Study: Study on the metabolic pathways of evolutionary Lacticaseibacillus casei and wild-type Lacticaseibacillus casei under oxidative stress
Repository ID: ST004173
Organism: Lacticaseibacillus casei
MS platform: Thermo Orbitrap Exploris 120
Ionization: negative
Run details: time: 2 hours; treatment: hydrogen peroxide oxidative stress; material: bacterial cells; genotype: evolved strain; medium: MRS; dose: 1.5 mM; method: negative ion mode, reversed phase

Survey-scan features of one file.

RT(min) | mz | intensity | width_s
3.53 | 273.146 | 4.0e5 | 2
3.54 | 330.204 | 3.2e6 | 3
3.54 | 626.352 | 2.3e6 | 2
3.54 | 358.198 | 2.2e6 | 4
3.54 | 340.224 | 1.3e6 | 2
3.54 | 589.238 | 1.2e6 | 3
3.54 | 202.975 | 5.2e5 | 3
3.54 | 751.437 | 4.3e5 | 3
3.54 | 657.326 | 2.2e6 | 3
3.54 | 441.236 | 1.4e6 | 3
3.54 | 371.230 | 9.0e5 | 5
3.54 | 404.146 | 7.2e5 | 2
3.54 | 83.709 | 4.5e5 | 2
3.54 | 672.337 | 4.2e5 | 3
3.54 | 421.209 | 4.1e5 | 3
3.54 | 464.225 | 4.0e5 | 3
3.55 | 884.457 | 1.6e6 | 3
3.55 | 344.219 | 1.0e6 | 5
3.55 | 577.264 | 8.8e5 | 2
3.55 | 696.346 | 6.1e5 | 3
3.55 | 673.341 | 5.2e5 | 3
3.55 | 166.023 | 4.6e5 | 8
3.55 | 489.236 | 3.3e6 | 2
3.55 | 242.117 | 6.2e5 | 2
3.55 | 350.185 | 5.6e5 | 2
3.55 | 756.334 | 5.6e5 | 2
3.55 | 342.240 | 5.0e5 | 2
3.55 | 452.215 | 4.9e5 | 4
3.55 | 602.306 | 4.8e5 | 3
3.55 | 273.088 | 4.2e5 | 3
3.55 | 493.266 | 3.9e5 | 3
3.56 | 197.130 | 1.4e6 | 2
3.56 | 542.320 | 8.7e5 | 1
3.56 | 598.216 | 7.4e5 | 3
3.56 | 556.337 | 6.0e5 | 2
3.56 | 188.093 | 5.5e5 | 2
3.56 | 336.170 | 5.0e5 | 3
3.56 | 309.107 | 4.4e5 | 2
3.56 | 567.315 | 4.3e5 | 5
3.56 | 580.298 | 4.0e5 | 1
3.56 | 431.230 | 2.5e6 | 2
3.56 | 766.375 | 2.3e6 | 2
3.56 | 470.262 | 1.9e6 | 4
3.56 | 304.115 | 1.4e6 | 2
3.56 | 400.209 | 1.3e6 | 1
3.56 | 117.019 | 1.1e6 | 59
3.56 | 819.373 | 9.9e5 | 3
3.56 | 390.131 | 9.0e5 | 3
3.56 | 562.252 | 7.6e5 | 2
3.56 | 667.403 | 5.3e5 | 2
3.56 | 275.104 | 5.1e5 | 2
3.56 | 491.120 | 3.8e5 | 2
3.57 | 332.125 | 1.7e6 | 4
3.57 | 473.226 | 1.1e6 | 3
3.57 | 559.216 | 5.2e5 | 3
3.57 | 468.283 | 4.0e5 | 2
3.57 | 455.216 | 3.9e5 | 3
3.57 | 908.475 | 3.9e5 | 1
3.57 | 372.214 | 2.9e6 | 3
3.57 | 293.114 | 1.7e6 | 2
3.57 | 229.156 | 1.1e6 | 2
3.57 | 74.039 | 8.3e5 | 2
3.57 | 391.198 | 7.9e5 | 2
3.57 | 737.348 | 5.2e5 | 3
3.57 | 537.269 | 5.1e5 | 3
3.57 | 231.077 | 4.1e5 | 2
3.57 | 583.272 | 3.8e5 | 8
3.58 | 227.013 | 1.9e6 | 2
3.58 | 243.135 | 1.2e6 | 3
3.58 | 356.183 | 9.7e5 | 5
3.58 | 435.225 | 4.7e5 | 2
3.58 | 651.299 | 4.3e5 | 2
3.58 | 751.365 | 1.8e6 | 2
3.58 | 645.289 | 1.2e6 | 3
3.58 | 684.385 | 1.1e6 | 2
3.58 | 525.304 | 8.9e5 | 2
3.58 | 667.835 | 6.4e5 | 2
3.58 | 480.283 | 6.4e5 | 2
3.58 | 819.427 | 5.4e5 | 3
3.58 | 491.215 | 2.8e6 | 2
3.58 | 771.369 | 1.1e6 | 3
3.58 | 249.088 | 1.0e6 | 2
3.58 | 417.214 | 9.4e5 | 3
3.58 | 650.251 | 5.7e5 | 3
3.58 | 842.406 | 3.8e5 | 2
3.59 | 621.290 | 1.8e6 | 2
3.59 | 631.320 | 6.7e5 | 2
3.59 | 527.192 | 6.4e5 | 2
3.59 | 409.209 | 5.9e5 | 4
3.59 | 461.168 | 2.8e6 | 4
3.59 | 404.147 | 7.7e5 | 2
3.59 | 746.300 | 4.3e5 | 4
3.60 | 372.178 | 4.3e5 | 3
3.60 | 836.432 | 2.7e6 | 3
3.60 | 277.156 | 2.6e6 | 2
3.60 | 478.231 | 1.3e6 | 2
3.60 | 488.252 | 9.4e5 | 2
3.60 | 484.241 | 4.3e5 | 3
3.60 | 532.278 | 4.2e5 | 3
3.61 | 525.249 | 1.5e6 | 2
3.61 | 715.282 | 6.0e5 | 3
3.61 | 391.210 | 2.7e6 | 2
3.61 | 581.295 | 1.3e6 | 3
3.61 | 603.279 | 7.4e5 | 2
3.61 | 565.120 | 5.7e5 | 3
3.61 | 153.019 | 4.4e5 | 2
3.62 | 342.240 | 2.5e6 | 3
3.62 | 736.390 | 2.2e6 | 3
3.62 | 378.217 | 1.3e6 | 3
3.62 | 186.114 | 1.1e6 | 2
3.62 | 362.209 | 6.5e5 | 2
3.62 | 194.046 | 6.0e5 | 2
3.62 | 482.214 | 4.6e5 | 2
3.62 | 826.327 | 4.2e5 | 2
3.62 | 665.315 | 2.1e6 | 2
3.62 | 675.345 | 1.6e6 | 2
3.62 | 423.225 | 1.1e6 | 2
3.62 | 250.072 | 6.4e5 | 3
3.62 | 602.211 | 4.8e5 | 2
3.62 | 346.141 | 4.7e5 | 3
3.62 | 492.258 | 4.5e5 | 2
3.63 | 263.104 | 5.4e5 | 3
3.63 | 257.151 | 5.2e5 | 2
3.63 | 592.242 | 4.5e5 | 2
3.63 | 640.332 | 4.0e5 | 2
3.63 | 236.057 | 7.9e5 | 3
3.63 | 512.237 | 5.1e5 | 3
3.63 | 454.231 | 4.8e5 | 4
3.63 | 427.256 | 4.3e5 | 3
3.64 | 338.088 | 1.1e6 | 2
3.64 | 364.188 | 8.0e5 | 5
3.64 | 913.487 | 6.0e5 | 4
3.64 | 317.172 | 5.8e5 | 1
3.64 | 560.273 | 5.6e5 | 2
3.64 | 561.278 | 5.5e5 | 3
3.64 | 527.226 | 4.8e5 | 2
3.64 | 601.300 | 1.5e6 | 2
3.64 | 615.315 | 8.9e5 | 2
3.64 | 227.104 | 8.6e5 | 2
3.64 | 566.751 | 7.1e5 | 3
3.64 | 883.449 | 5.7e5 | 2
3.64 | 406.199 | 5.3e5 | 7
3.64 | 411.225 | 4.1e5 | 3
3.64 | 571.289 | 4.0e5 | 2
3.65 | 625.322 | 1.6e6 | 2
3.65 | 471.283 | 9.3e5 | 2
3.65 | 519.210 | 6.8e5 | 3
3.65 | 635.353 | 4.0e5 | 2
3.65 | 391.197 | 3.8e5 | 4
3.65 | 656.298 | 2.0e6 | 2
3.65 | 174.077 | 1.6e6 | 2
3.65 | 207.078 | 1.3e6 | 2
3.65 | 618.279 | 8.1e5 | 2
3.65 | 755.397 | 7.6e5 | 2
3.65 | 164.072 | 7.3e5 | 2
3.65 | 244.083 | 6.6e5 | 3
3.65 | 348.193 | 4.7e5 | 3
3.65 | 535.110 | 4.3e5 | 3
3.65 | 709.343 | 2.3e6 | 2
3.65 | 334.177 | 2.1e6 | 4
3.65 | 551.284 | 1.4e6 | 3
3.65 | 957.514 | 8.9e5 | 3
3.65 | 828.400 | 7.8e5 | 2
3.65 | 411.261 | 5.6e5 | 2
3.65 | 629.331 | 5.5e5 | 2
3.65 | 316.167 | 4.4e5 | 2
3.66 | 719.372 | 3.4e6 | 2
3.66 | 657.328 | 1.7e6 | 3
3.66 | 202.109 | 1.4e6 | 2
3.66 | 212.093 | 1.2e6 | 2
3.66 | 225.113 | 1.5e6 | 2
3.66 | 311.081 | 1.1e6 | 2
3.66 | 551.216 | 7.9e5 | 1
3.67 | 616.245 | 2.7e6 | 4
3.67 | 392.183 | 1.9e6 | 3
3.67 | 390.167 | 9.4e5 | 2
3.67 | 597.290 | 4.4e5 | 7
3.67 | 311.141 | 3.9e5 | 1
3.67 | 900.448 | 1.9e6 | 2
3.67 | 669.348 | 1.9e6 | 2
3.67 | 497.335 | 1.3e6 | 2
3.67 | 192.067 | 6.8e5 | 2
3.68 | 455.215 | 1.6e6 | 3
3.68 | 530.240 | 1.5e6 | 2
3.68 | 679.376 | 7.8e5 | 2
3.68 | 514.325 | 6.0e5 | 2
3.68 | 222.077 | 5.8e5 | 2
3.68 | 718.369 | 4.4e5 | 3
3.68 | 441.236 | 4.4e5 | 6
3.68 | 699.321 | 3.8e5 | 2
3.68 | 753.369 | 2.4e6 | 2
3.68 | 918.447 | 1.0e6 | 2
3.68 | 849.471 | 9.3e5 | 2
3.68 | 378.203 | 5.6e5 | 3
3.69 | 431.230 | 7.9e5 | 3
3.69 | 199.059 | 6.9e5 | 2
3.69 | 266.115 | 5.9e5 | 2
3.69 | 255.936 | 4.4e5 | 3
3.69 | 85.066 | 6.8e5 | 2
3.70 | 687.420 | 3.4e6 | 2
3.70 | 374.209 | 2.0e6 | 4
3.70 | 130.087 | 1.1e6 | 2
3.70 | 437.277 | 9.4e5 | 6
3.70 | 713.374 | 2.8e6 | 2
3.70 | 652.332 | 7.0e5 | 2
3.70 | 397.210 | 7.0e5 | 5
3.70 | 539.264 | 6.7e5 | 2
3.71 | 723.403 | 1.5e6 | 2
3.71 | 255.135 | 7.6e5 | 4
3.71 | 797.395 | 1.8e6 | 2
3.71 | 637.227 | 9.1e5 | 3
3.71 | 189.077 | 6.5e5 | 3
3.71 | 298.130 | 5.4e5 | 2
3.71 | 316.167 | 3.8e5 | 2
3.72 | 372.157 | 2.8e6 | 2
3.72 | 121.030 | 2.6e6 | 2
3.72 | 376.225 | 8.6e5 | 2
3.72 | 356.255 | 6.8e5 | 2
3.72 | 84.044 | 6.2e5 | 1
3.72 | 763.471 | 6.0e5 | 2
3.72 | 565.299 | 4.4e5 | 3
3.72 | 392.232 | 4.1e5 | 2
3.72 | 195.078 | 7.5e5 | 2
3.72 | 439.293 | 5.4e5 | 5
3.72 | 976.549 | 4.4e5 | 3
3.73 | 685.319 | 2.6e6 | 2
3.73 | 112.986 | 1.1e6 | 21
3.73 | 84.044 | 1.0e6 | 2
3.73 | 390.167 | 9.7e5 | 2
3.73 | 488.263 | 9.4e5 | 2
3.73 | 792.371 | 8.5e5 | 2
3.73 | 130.051 | 8.1e5 | 3
3.73 | 483.246 | 5.5e5 | 3
3.73 | 243.099 | 5.5e5 | 4
3.73 | 971.529 | 4.9e5 | 3
3.73 | 84.156 | 4.4e5 | 2
3.73 | 767.429 | 2.1e6 | 2
3.73 | 455.251 | 1.7e6 | 2
3.73 | 566.283 | 1.5e6 | 3
3.73 | 585.305 | 1.2e6 | 4
3.73 | 641.292 | 1.0e6 | 3
3.73 | 491.229 | 7.1e5 | 2
3.73 | 206.082 | 4.5e5 | 2
3.74 | 812.443 | 2.5e6 | 2
3.74 | 575.272 | 9.6e5 | 3
3.74 | 201.088 | 9.0e5 | 3
3.74 | 326.172 | 5.6e5 | 3
3.74 | 443.194 | 5.0e5 | 3
3.74 | 625.336 | 2.5e6 | 3
3.74 | 841.422 | 1.4e6 | 2
3.74 | 314.172 | 8.4e5 | 3
3.74 | 173.082 | 7.7e5 | 2
3.74 | 364.947 | 5.0e5 | 2
3.74 | 362.950 | 5.0e5 | 2
3.74 | 685.368 | 4.9e5 | 2
3.74 | 350.149 | 4.4e5 | 4
3.74 | 443.158 | 4.0e5 | 2
3.74 | 690.336 | 1.3e6 | 2
3.75 | 243.172 | 7.6e5 | 3
3.75 | 469.231 | 5.0e5 | 5
3.75 | 811.455 | 2.3e6 | 2
3.75 | 257.114 | 8.9e5 | 8
3.75 | 801.427 | 7.7e5 | 2
3.76 | 885.448 | 7.6e5 | 2
3.76 | 620.310 | 8.9e5 | 3
3.76 | 560.270 | 8.2e5 | 5
3.76 | 183.066 | 6.0e5 | 2
3.76 | 404.183 | 4.5e5 | 2
3.77 | 356.902 | 1.1e6 | 2
3.77 | 129.019 | 1.1e6 | 146
3.77 | 385.141 | 9.3e5 | 2
3.77 | 611.305 | 7.6e5 | 2
3.77 | 581.295 | 6.4e5 | 2
3.77 | 761.422 | 3.8e5 | 2
3.77 | 264.088 | 2.8e6 | 2
3.77 | 112.986 | 1.1e6 | 5
3.77 | 651.325 | 9.4e5 | 3
3.77 | 680.327 | 7.0e5 | 2
3.77 | 301.141 | 5.9e5 | 8
3.77 | 246.077 | 5.1e5 | 2
3.77 | 723.331 | 4.6e5 | 3
3.78 | 855.482 | 1.9e6 | 2
3.78 | 471.262 | 8.6e5 | 2
3.78 | 329.136 | 6.2e5 | 4
3.78 | 777.413 | 5.2e5 | 2
3.78 | 405.224 | 5.1e5 | 3
3.78 | 602.332 | 4.1e5 | 3
3.78 | 546.260 | 3.9e5 | 2
3.78 | 187.007 | 2.7e6 | 2
3.78 | 236.093 | 8.8e5 | 2
3.78 | 468.247 | 4.8e5 | 4
3.78 | 845.453 | 4.5e5 | 2
3.78 | 217.108 | 4.5e5 | 3
3.79 | 793.411 | 1.9e6 | 2
3.79 | 186.077 | 8.2e5 | 3
3.79 | 389.193 | 5.6e5 | 3
3.79 | 564.260 | 4.7e5 | 2
3.79 | 929.474 | 4.3e5 | 2
3.79 | 575.248 | 3.8e5 | 8
3.79 | 632.240 | 7.3e5 | 3
3.79 | 437.241 | 7.1e5 | 5
3.79 | 328.188 | 6.2e5 | 2
3.79 | 407.204 | 6.1e5 | 3
3.79 | 560.237 | 5.4e5 | 3
3.79 | 498.258 | 4.3e5 | 3
3.80 | 208.062 | 2.0e6 | 2
3.80 | 213.088 | 5.8e5 | 2
3.80 | 983.529 | 2.0e6 | 2
3.80 | 899.508 | 1.4e6 | 2
3.80 | 129.056 | 1.2e6 | 72
3.80 | 617.258 | 5.5e5 | 3
3.80 | 293.127 | 4.4e5 | 3
3.81 | 257.151 | 1.9e6 | 3
3.81 | 91.048 | 7.3e5 | 2
3.81 | 572.273 | 8.7e5 | 3
3.82 | 943.534 | 9.3e5 | 2
3.82 | 488.215 | 8.6e5 | 2
3.82 | 411.225 | 1.1e6 | 3
3.82 | 366.924 | 9.3e5 | 2
3.82 | 228.088 | 8.6e5 | 2
3.82 | 244.119 | 5.9e5 | 3
3.82 | 461.203 | 5.9e5 | 2
3.82 | 179.035 | 4.1e5 | 4
3.82 | 294.911 | 3.8e5 | 3
3.82 | 865.466 | 5.0e5 | 2
3.83 | 235.073 | 3.9e5 | 2
3.83 | 216.088 | 3.9e5 | 3
3.84 | 101.024 | 1.5e6 | 2
3.84 | 439.256 | 4.7e5 | 3
3.84 | 987.560 | 4.5e5 | 2
3.84 | 231.078 | 2.3e6 | 2
3.84 | 374.172 | 8.7e5 | 2
3.84 | 396.934 | 5.9e5 | 3
3.84 | 410.149 | 5.1e5 | 2
3.84 | 909.492 | 4.7e5 | 2
3.84 | 425.241 | 4.2e5 | 4
3.85 | 289.120 | 6.3e5 | 2
3.85 | 233.043 | 5.2e5 | 2
3.85 | 398.931 | 5.0e5 | 3
3.85 | 105.019 | 4.9e5 | 159
3.85 | 325.897 | 4.9e5 | 2
3.85 | 802.306 | 4.6e5 | 3
3.85 | 678.384 | 4.1e5 | 2
3.85 | 690.384 | 4.1e5 | 2
3.85 | 228.124 | 4.0e5 | 2
3.85 | 160.842 | 2.0e6 | 26
3.85 | 455.215 | 4.5e5 | 5
3.85 | 397.209 | 4.5e5 | 6
3.85 | 147.045 | 4.4e5 | 2
3.85 | 788.400 | 4.3e5 | 3
3.85 | 293.915 | 3.8e5 | 2
3.86 | 162.839 | 2.0e6 | 26
3.86 | 271.166 | 1.7e6 | 2
3.86 | 538.361 | 6.5e5 | 2
3.86 | 164.836 | 5.9e5 | 25
3.86 | 293.127 | 4.1e5 | 2
3.86 | 171.066 | 1.8e6 | 2
3.86 | 307.143 | 5.6e5 | 2
3.86 | 892.432 | 5.4e5 | 2
3.86 | 517.231 | 4.3e5 | 3
3.87 | 101.024 | 1.4e6 | 14
3.87 | 174.056 | 4.9e5 | 2
3.87 | 665.341 | 4.0e5 | 3
3.87 | 245.093 | 9.5e5 | 2
3.87 | 587.330 | 8.9e5 | 2
3.87 | 231.124 | 4.3e5 | 2
3.88 | 273.109 | 6.7e5 | 2
3.89 | 241.108 | 7.8e5 | 2
3.89 | 164.035 | 7.4e5 | 2
3.89 | 193.816 | 7.0e5 | 16
3.89 | 271.130 | 4.6e5 | 5
3.90 | 483.246 | 9.8e5 | 3
3.90 | 431.194 | 4.7e5 | 3
3.90 | 503.215 | 4.5e5 | 3
3.90 | 204.067 | 1.9e6 | 2
3.90 | 201.088 | 6.7e5 | 2
3.90 | 639.315 | 6.3e5 | 3
3.92 | 718.367 | 6.4e5 | 2
3.92 | 342.110 | 5.8e5 | 2
3.92 | 471.226 | 4.0e5 | 2
3.93 | 186.114 | 1.2e6 | 2
3.93 | 439.207 | 4.9e5 | 2
3.93 | 706.331 | 4.7e5 | 3
3.93 | 550.361 | 4.1e5 | 3
3.94 | 258.098 | 1.3e6 | 4
3.94 | 91.004 | 1.6e6 | 76
3.94 | 669.399 | 1.4e6 | 3
3.94 | 117.019 | 1.2e6 | 18
3.94 | 244.083 | 6.9e5 | 4
3.94 | 131.035 | 5.1e5 | 4
3.95 | 508.278 | 1.5e6 | 2
3.95 | 390.180 | 1.4e6 | 5
3.95 | 467.214 | 6.0e5 | 2
3.95 | 354.203 | 2.5e6 | 5
3.96 | 536.309 | 6.7e5 | 2
3.96 | 451.256 | 5.8e5 | 5
3.97 | 91.004 | 1.5e6 | 4
3.97 | 340.188 | 8.3e5 | 3
3.98 | 269.046 | 1.2e6 | 2
3.98 | 296.078 | 1.0e6 | 2
